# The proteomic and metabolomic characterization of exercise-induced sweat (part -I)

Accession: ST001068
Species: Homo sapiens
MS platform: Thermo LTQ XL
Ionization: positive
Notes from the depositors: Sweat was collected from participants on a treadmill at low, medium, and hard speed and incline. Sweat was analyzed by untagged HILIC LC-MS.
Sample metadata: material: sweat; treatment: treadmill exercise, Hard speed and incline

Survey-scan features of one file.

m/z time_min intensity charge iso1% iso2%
179.040 1.47 6.5e5 - - -
177.043 1.49 5.6e5 - - -
181.037 1.50 2.1e5 - - -
283.050 1.50 1.9e5 - - -
186.890 1.56 1.2e5 - - -
104.107 1.58 1.5e5 - - -
217.104 1.61 2.0e5 - - -
195.122 1.64 1.8e5 - - -
87.091 1.69 1.5e5 - - -
104.107 1.69 1.4e5 - - -
74.060 1.73 1.3e5 - - -
217.104 1.75 2.5e5 - - -
87.092 1.79 1.7e5 - - -
246.170 1.81 2.6e5 - - -
104.107 1.82 1.4e5 - - -
195.123 1.85 1.3e5 - - -
195.122 1.88 1.4e5 - - -
116.070 1.91 1.4e5 - - -
87.091 1.92 1.2e5 - - -
139.050 1.93 1.2e5 - - -
88.075 1.95 2.6e5 - - -
106.086 1.97 5.8e5 - - -
217.104 1.99 1.6e5 - - -
74.060 2.04 1.3e5 - - -
231.169 2.05 2.0e5 - - -
139.049 2.08 1.3e5 - - -
186.883 2.10 1.5e5 - - -
231.170 2.11 3.4e5 - - -
217.104 2.12 1.3e5 - - -
139.050 2.13 1.3e5 - - -
116.070 2.18 1.3e5 - - -
195.123 2.21 1.4e5 - - -
143.048 2.26 1.8e5 - - -
126.022 2.27 2.7e5 - - -
186.875 2.29 1.5e5 - - -
186.871 2.37 1.4e5 - - -
124.087 2.38 1.3e5 - - -
217.105 2.39 1.6e5 - - -
186.854 2.39 1.3e5 - - -
186.859 2.40 1.5e5 - - -
186.878 2.43 1.5e5 - - -
74.096 2.48 1.6e6 - - -
87.091 2.48 1.2e5 - - -
217.105 2.53 1.3e5 - - -
100.112 2.54 2.8e5 - - -
124.087 2.55 1.4e5 - - -
115.086 2.57 8.1e5 - - -
195.122 2.58 1.4e5 - - -
182.160 2.58 1.7e5 - - -
217.104 2.64 1.2e5 - - -
186.891 2.66 1.3e5 - - -
87.091 2.67 1.3e5 - - -
124.087 2.69 1.4e5 - - -
61.039 2.71 1.3e5 - - -
217.104 2.73 1.3e5 - - -
186.874 2.75 1.4e5 - - -
61.039 2.79 1.4e5 - - -
118.086 2.85 5.4e5 - - -
133.105 2.87 2.5e5 - - -
167.089 2.88 1.8e5 - - -
176.113 2.89 9.0e6 - - -
166.086 2.89 1.5e6 - - -
175.110 2.89 6.6e5 - - -
129.104 2.90 5.2e5 - - -
138.116 2.91 5.5e5 - - -
132.102 2.92 3.7e6 - - -
186.883 2.94 1.4e5 - - -
116.070 2.96 1.2e5 - - -
86.096 2.96 4.0e5 - - -
61.039 2.97 1.3e5 - - -
139.119 2.99 1.3e7 - - -
427.160 2.99 2.3e5 - - -
195.122 2.99 1.4e5 - - -
92.110 3.04 1.1e6 - - -
409.152 3.05 1.7e5 - - -
62.060 3.06 3.4e5 - - -
186.876 3.07 1.3e5 - - -
427.158 3.09 1.5e5 - - -
186.889 3.11 1.5e5 - - -
186.875 3.14 1.3e5 - - -
409.150 3.14 1.3e5 - - -
87.091 3.19 1.4e5 - - -
195.122 3.20 1.3e5 - - -
61.039 3.24 1.5e5 - - -
87.091 3.26 1.3e5 - - -
124.087 3.28 1.3e5 - - -
217.105 3.29 1.4e5 - - -
186.878 3.29 1.4e5 - - -
186.883 3.30 1.3e5 - - -
186.869 3.34 1.2e5 - - -
122.081 3.35 1.5e5 - - -
186.885 3.35 1.4e5 - - -
155.069 3.39 2.6e5 - - -
409.154 3.39 1.5e5 - - -
74.060 3.39 1.2e5 - - -
158.068 3.41 2.9e5 - - -
150.058 3.41 2.5e5 - - -
156.072 3.41 6.0e6 - - -
186.881 3.42 1.3e5 - - -
427.159 3.43 1.6e5 - - -
